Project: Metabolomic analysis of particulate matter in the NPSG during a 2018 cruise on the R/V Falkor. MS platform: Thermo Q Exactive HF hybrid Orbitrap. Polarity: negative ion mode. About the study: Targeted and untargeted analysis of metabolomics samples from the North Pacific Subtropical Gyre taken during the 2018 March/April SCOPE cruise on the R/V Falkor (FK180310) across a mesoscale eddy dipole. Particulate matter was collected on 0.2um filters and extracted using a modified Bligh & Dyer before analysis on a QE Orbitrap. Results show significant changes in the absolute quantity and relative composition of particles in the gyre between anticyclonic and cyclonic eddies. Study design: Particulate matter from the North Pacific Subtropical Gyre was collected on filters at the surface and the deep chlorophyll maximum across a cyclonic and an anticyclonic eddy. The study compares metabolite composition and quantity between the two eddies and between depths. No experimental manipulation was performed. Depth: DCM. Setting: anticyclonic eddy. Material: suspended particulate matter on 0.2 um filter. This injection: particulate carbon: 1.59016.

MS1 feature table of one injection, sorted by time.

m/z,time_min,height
720.769,21.33,3.6e5
641.781,21.33,3.0e5
714.816,21.33,2.9e5
522.864,21.33,2.5e5
534.816,21.33,2.5e5
101.060,21.33,2.3e5
74.024,21.34,4.8e5
149.046,21.34,3.0e5
258.943,21.34,2.2e5
800.730,21.34,2.1e5
823.411,21.34,2.0e5
858.722,21.34,2.0e5
121.028,21.34,1.9e5
713.785,21.34,1.7e5
310.935,21.36,6.8e5
138.066,21.36,4.4e5
71.982,21.36,3.7e5
60.967,21.36,3.6e5
61.017,21.36,3.0e5
87.044,21.36,2.7e5
182.988,21.36,2.5e5
161.046,21.36,2.2e5
69.008,21.36,2.1e5
82.040,21.37,6.4e5
277.925,21.37,6.1e5
163.062,21.37,6.0e5
485.854,21.37,5.6e5
107.043,21.37,4.9e5
719.431,21.37,4.3e5
108.019,21.37,3.5e5
694.763,21.37,3.4e5
492.836,21.37,2.7e5
114.019,21.37,2.7e5
111.019,21.37,2.7e5
524.868,21.37,2.5e5
81.014,21.37,2.2e5
865.373,21.37,2.0e5
873.379,21.39,5.5e5
708.270,21.39,4.9e5
508.835,21.39,4.7e5
